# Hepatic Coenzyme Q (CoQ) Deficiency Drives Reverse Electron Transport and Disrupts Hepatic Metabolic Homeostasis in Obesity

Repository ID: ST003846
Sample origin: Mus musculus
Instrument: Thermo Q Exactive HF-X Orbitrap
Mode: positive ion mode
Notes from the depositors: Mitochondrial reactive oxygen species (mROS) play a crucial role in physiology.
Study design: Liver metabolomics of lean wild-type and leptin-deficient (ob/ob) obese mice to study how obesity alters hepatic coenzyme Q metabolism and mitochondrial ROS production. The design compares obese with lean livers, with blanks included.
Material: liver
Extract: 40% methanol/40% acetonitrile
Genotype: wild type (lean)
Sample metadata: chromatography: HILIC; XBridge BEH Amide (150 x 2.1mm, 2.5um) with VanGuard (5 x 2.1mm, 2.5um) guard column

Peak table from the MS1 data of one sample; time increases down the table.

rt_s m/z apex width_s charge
568 157.084 2.0e4 26 -
568 354.867 1.9e4 5 -
568 376.849 1.9e4 8 -
569 110.072 5.7e4 23 -
569 220.926 4.7e4 23 -
569 284.889 3.9e4 11 -
569 195.968 3.6e4 17 -
569 275.935 3.0e4 8 -
569 240.916 2.8e4 25 -
569 322.874 2.6e4 6 -
569 176.924 2.1e4 23 -
569 240.991 1.8e4 5 -
570 207.006 5.2e4 5 -
570 81.034 3.8e4 5 -
570 218.934 3.5e4 26 -
570 242.908 2.6e4 22 -
570 198.906 2.2e4 23 -
572 243.027 1.9e5 7 -
572 409.154 1.4e5 10 1
572 305.001 8.5e4 7 -
572 225.016 3.8e4 7 -
573 261.037 1.5e5 7 -
573 278.064 6.2e4 7 -
573 617.052 3.5e4 10 -
574 185.991 1.5e5 8 -
574 112.051 1.5e5 7 -
574 277.140 1.4e5 5 -
574 346.041 8.2e4 5 -
574 221.000 4.7e4 7 -
574 283.967 4.0e4 7 -
574 305.028 3.9e4 6 -
574 327.009 3.6e4 10 -
574 283.046 3.5e4 7 -
574 167.980 2.1e4 6 -
574 316.189 2.1e4 41 -
574 124.938 2.0e4 19 -
574 299.932 1.9e4 5 -
576 120.966 6.4e4 8 -
576 207.972 5.8e4 8 -
576 305.949 5.0e4 8 -
576 322.071 5.0e4 14 -
576 247.965 2.1e4 8 -
576 302.145 1.9e4 44 -
576 327.931 1.9e4 6 -
577 631.150 1.7e5 6 -
577 265.116 6.1e4 45 -
577 272.172 3.8e4 14 -
577 252.123 1.8e4 78 -
579 216.040 1.3e5 10 -
579 96.081 6.3e4 11 -
579 358.122 4.4e4 14 -
579 192.051 4.3e4 7 -
579 136.074 4.0e4 39 -
579 226.905 2.0e4 11 -
579 106.066 1.9e4 30 -
580 129.053 3.4e4 25 -
580 272.035 3.1e4 8 -
580 336.140 2.3e4 10 -
580 109.077 1.9e4 41 -
580 211.181 1.9e4 60 -
581 386.047 1.9e5 7 -
581 408.029 5.6e4 5 -
581 335.064 4.7e4 8 -
581 472.180 2.5e4 11 -
583 152.057 2.0e5 7 -
583 229.590 7.6e4 5 -
583 535.164 2.0e4 27 -
584 140.995 1.2e5 7 -
584 335.012 1.1e5 7 -
584 291.048 9.1e4 7 -
584 139.039 8.3e4 7 -
584 255.027 6.4e4 6 -
584 335.126 5.9e4 47 1
584 191.011 5.5e4 7 -
584 381.298 3.6e4 72 -
584 308.074 3.1e4 6 -
584 261.110 2.3e4 44 -
584 252.078 1.9e4 14 -
585 109.029 1.1e5 8 -
585 288.088 8.0e4 53 -
585 251.070 6.1e4 12 -
585 229.051 5.8e4 45 -
585 127.039 3.2e4 8 -
585 316.979 2.9e4 20 -
585 145.050 2.0e4 8 -
585 244.932 1.9e4 19 -
587 479.151 9.8e4 8 1
587 225.016 7.8e4 8 -
587 305.001 7.3e4 10 -
587 240.079 3.6e4 8 -
587 145.015 3.5e4 10 -
587 326.983 2.4e4 8 -
587 280.092 2.3e4 15 -
587 278.995 2.1e4 28 -
588 229.590 1.4e5 7 -
588 120.081 1.3e5 256 -
588 230.086 7.3e4 10 -
588 240.001 3.9e4 15 -
588 185.098 3.5e4 12 -
588 282.048 2.9e4 14 -
588 240.998 2.7e4 8 -
588 254.976 2.5e4 8 -
588 163.060 2.3e4 10 -
588 359.026 2.0e4 10 -
588 179.995 1.8e4 25 -
590 281.049 2.1e5 14 1
590 214.048 1.1e5 8 -
590 271.040 9.8e4 8 -
590 130.159 9.1e4 232 -
590 362.086 4.5e4 7 -
590 272.039 4.1e4 8 -
590 140.997 4.1e4 14 -
590 116.071 4.1e4 8 -
590 297.022 2.3e4 10 -
591 261.048 2.4e5 8 2
591 436.143 8.2e4 7 -
591 253.118 5.1e4 7 -
591 223.045 4.9e4 9 -
591 720.035 4.5e4 11 -
591 145.002 2.5e4 17 -
591 187.004 2.5e4 64 -
591 346.132 2.4e4 20 -
591 199.009 2.3e4 46 -
591 190.108 2.1e4 25 -
592 198.089 8.5e4 11 -
592 258.110 6.9e4 13 -
592 340.081 5.9e4 12 -
592 303.048 5.1e4 7 -
592 712.020 4.3e4 14 -
592 144.919 3.9e4 24 -
592 472.001 3.6e4 13 -
592 572.236 2.7e4 43 -
594 307.083 2.0e5 9 2
594 240.056 1.7e5 46 1
594 635.142 1.6e5 8 1
594 450.019 1.6e5 11 -
594 678.066 1.3e5 9 1
594 233.994 9.0e4 11 -
594 144.952 7.1e4 11 -
594 220.895 6.7e4 33 -
594 192.967 5.3e4 14 -
594 672.077 5.3e4 19 -
594 288.066 4.5e4 7 -
594 196.074 4.5e4 8 -
594 408.180 3.7e4 19 -
594 162.969 3.4e4 9 -
594 194.965 3.4e4 9 -
594 369.005 2.8e4 12 -
594 122.981 2.8e4 19 -
594 356.514 2.3e4 8 -
594 112.113 2.3e4 11 -
594 465.984 2.2e4 12 -
594 207.159 2.0e4 127 -
594 134.097 2.0e4 275 -
594 292.127 1.9e4 28 -
595 670.080 1.1e5 19 -
595 718.038 8.4e4 11 1
595 236.917 6.7e4 68 -
595 147.013 5.7e4 16 -
595 235.992 4.1e4 8 -
595 172.989 3.4e4 23 -
595 164.991 3.3e4 75 -
595 771.265 3.2e4 13 -
595 734.003 2.8e4 9 -
595 740.020 2.6e4 16 -
595 169.127 2.3e4 74 -
595 323.018 2.3e4 9 -
595 244.992 2.2e4 5 -
595 346.233 2.1e4 8 -
595 156.139 2.1e4 212 -
595 147.045 2.1e4 28 -
595 241.156 1.9e4 53 -
595 154.086 1.9e4 20 -
595 295.098 1.9e4 19 -
596 147.978 1.3e5 26 -
596 162.993 8.5e4 52 -
596 450.158 6.2e4 8 -
596 226.211 5.7e4 240 -
596 657.124 2.5e4 16 -
596 163.112 1.9e4 99 -
598 162.009 1.2e5 35 -
598 120.983 5.5e4 23 -
598 691.062 4.6e4 21 -
598 104.953 3.8e4 9 -
598 214.895 2.9e4 60 -
598 196.181 2.0e4 31 -
598 324.148 2.0e4 95 -
598 389.240 1.9e4 8 -
599 671.075 1.7e5 23 -
599 184.118 1.5e5 8 -
599 144.950 1.0e5 17 -
599 272.090 7.0e4 9 -
599 146.948 5.0e4 21 -
599 126.103 3.5e4 104 -
599 393.155 3.1e4 9 -
599 395.196 2.9e4 31 -
599 103.937 2.7e4 21 -
599 252.940 2.6e4 15 -
599 171.993 2.4e4 46 -
599 184.033 2.0e4 8 -
599 146.915 2.0e4 23 -
599 223.097 1.9e4 10 -
600 263.050 2.0e5 12 1
600 185.071 1.9e5 12 -
600 268.030 4.0e4 17 -
600 304.023 2.7e4 15 -
600 673.072 2.6e4 28 -
600 300.007 2.5e4 13 -
600 122.097 2.4e4 49 -
600 227.176 2.0e4 49 -
600 196.145 2.0e4 42 -
600 144.955 1.9e4 16 -
600 207.053 1.9e4 9 -
600 195.073 1.9e4 62 -
601 125.000 2.2e5 11 -
601 86.097 2.1e5 11 -
601 427.107 1.7e5 8 -
601 264.048 1.4e5 12 -
601 228.037 1.2e5 15 -
601 282.042 8.5e4 11 -
601 449.088 7.8e4 8 -
601 308.069 7.0e4 15 -
601 222.893 6.7e4 33 -
601 287.022 6.5e4 11 -
601 242.127 6.2e4 8 -
601 191.154 5.2e4 536 -
601 857.140 3.4e4 8 -
601 309.166 2.9e4 8 -
601 144.887 2.7e4 6 -
601 343.004 2.5e4 50 -
601 326.014 2.3e4 13 -
601 221.139 2.2e4 99 -
601 464.115 2.1e4 15 -
601 180.150 1.8e4 10 -
601 321.131 1.8e4 57 -
603 304.098 5.4e4 11 -
603 289.020 4.3e4 9 -
603 382.075 2.7e4 11 -
603 287.087 2.3e4 11 -
603 144.962 2.2e4 27 -
603 184.692 2.1e4 8 -
604 263.054 1.8e5 12 -
604 340.028 1.4e5 12 -
604 145.015 7.6e4 16 -
604 380.987 3.0e4 6 -
604 444.032 2.5e4 6 -
604 103.976 2.2e4 14 -
604 156.980 2.0e4 37 -
605 109.029 1.9e5 7 -
605 184.120 1.4e5 8 -
605 184.029 1.1e5 7 -
605 466.085 7.8e4 7 -
605 521.067 6.5e4 6 -
605 340.011 5.0e4 7 -
605 147.013 4.6e4 23 -
605 187.999 4.3e4 60 -
605 250.941 2.6e4 32 -
605 488.068 2.6e4 10 -
607 305.001 1.8e5 8 -
607 144.951 8.7e4 8 -
607 194.886 7.2e4 55 -
607 265.887 5.3e4 44 -
607 267.885 5.0e4 40 -
607 326.983 4.3e4 10 -
607 189.998 2.1e4 53 -
607 213.153 2.0e4 273 -
607 528.199 2.0e4 26 -
607 236.910 1.9e4 40 -
607 224.028 1.8e4 9 -
608 422.068 4.1e4 15 -
608 362.010 3.8e4 12 -
608 95.061 3.5e4 52 -
608 404.057 2.5e4 13 -
608 326.844 2.4e4 150 -
608 129.066 1.9e4 26 -
610 291.130 7.6e4 8 -
610 146.949 2.9e4 10 -
610 431.165 2.3e4 22 -
610 336.153 2.0e4 51 -
611 311.102 3.9e4 5 -
611 338.076 3.4e4 5 -
611 278.938 2.7e4 55 -
611 292.127 2.4e4 19 -
611 403.151 2.2e4 30 -
611 280.092 2.2e4 16 -
612 192.888 8.4e4 55 -
612 254.975 2.9e4 45 -
614 281.049 1.6e5 39 -
614 212.897 1.2e5 161 -
614 276.940 8.6e4 153 -
614 288.088 7.9e4 134 -
614 263.038 7.0e4 34 -
614 240.001 3.8e4 42 -
614 227.035 3.7e4 56 -
614 259.061 2.7e4 52 -
614 208.181 2.7e4 39 -
614 109.077 2.4e4 41 -
614 210.074 2.0e4 51 -
614 302.206 2.0e4 75 -
614 133.076 1.8e4 59 -
615 235.061 2.5e4 40 -
615 344.114 2.0e4 43 -
616 322.848 3.5e4 152 -
616 359.026 2.3e4 22 -
616 227.176 1.9e4 39 -
616 297.022 1.8e4 44 -
616 168.063 1.8e4 155 -
618 210.899 1.2e5 165 -
618 112.087 1.1e5 55 -
618 422.036 5.6e4 12 -
618 196.074 3.3e4 12 -
618 189.074 3.3e4 345 -
618 457.161 2.8e4 29 -
618 334.137 2.5e4 48 -
618 245.107 2.0e4 65 -
618 218.934 1.9e4 56 -
618 394.301 1.8e4 122 -
619 274.942 8.8e4 165 -
619 405.010 7.5e4 14 -
620 179.035 5.3e4 26 -
620 149.129 2.0e4 59 -
620 221.090 1.8e4 58 -
622 426.992 2.8e4 12 -
622 220.926 2.5e4 47 -
625 144.102 6.5e4 7 -
625 255.132 3.9e4 7 -
625 195.073 1.8e4 66 -
626 324.846 4.9e4 148 -
626 240.998 2.2e4 46 -
627 164.930 8.7e4 93 -
627 186.912 4.0e4 73 -
629 196.181 1.8e4 165 -
629 225.110 1.8e4 143 -
631 393.298 5.6e4 144 -
631 177.124 4.5e4 38 -
633 333.058 3.1e4 9 -
633 316.188 2.4e4 144 -
633 277.072 1.9e4 130 -
637 655.171 7.5e4 9 1
637 303.087 1.9e4 35 -
637 677.153 1.9e4 7 -
640 348.110 3.0e4 7 -
640 251.056 2.2e4 173 -
640 345.002 1.8e4 178 -
641 389.132 5.9e4 10 -
641 351.099 1.8e4 159 -
646 274.910 5.5e4 153 -
649 168.946 9.3e4 207 -
649 211.181 1.8e4 310 -
653 145.015 2.8e4 13 -
653 226.905 2.2e4 45 -
656 97.992 1.7e5 114 -
658 164.074 1.9e5 28 1
658 102.056 1.6e5 26 -
659 234.918 1.8e5 213 -
659 374.858 1.9e4 158 -
660 327.597 4.8e4 35 -
662 298.097 5.6e4 25 -
662 293.103 1.8e4 128 -
663 296.918 1.9e4 131 -
665 250.094 9.8e4 26 -
665 157.084 2.5e4 162 -
666 654.187 2.3e4 32 -
666 400.142 2.3e4 25 -
666 250.949 2.2e4 57 -
666 320.079 1.8e4 24 -
667 144.928 6.0e4 216 -
667 345.078 2.5e4 18 -
667 261.110 2.2e4 175 -
669 249.064 4.4e4 25 -
672 129.053 5.0e4 156 -
672 144.951 2.5e4 10 -
673 145.014 3.1e4 41 -
673 352.223 3.0e4 30 -
675 744.084 8.4e4 9 1
675 179.036 3.3e4 27 -
675 334.865 2.0e4 156 -
676 766.065 1.8e4 9 -
682 350.897 2.7e4 198 -
682 254.975 2.3e4 87 -
683 340.882 2.7e4 122 -
688 318.900 2.8e4 129 -
692 318.203 3.4e4 8 -
693 508.004 7.4e4 31 -
695 310.904 5.3e4 156 -
696 144.951 2.7e4 25 -
700 195.173 1.8e4 317 -
703 425.045 6.5e4 24 -
703 125.108 2.1e4 129 -
709 165.139 5.4e4 530 -
709 357.123 4.0e4 30 -
709 250.892 1.9e4 128 -
719 272.018 1.4e5 117 -
720 227.116 2.1e4 10 -
723 375.224 4.1e4 10 -
725 308.886 2.0e4 150 -
728 285.179 2.2e4 136 -
729 294.000 2.1e4 95 -
730 204.154 6.2e4 34 -
730 145.015 2.2e4 35 -
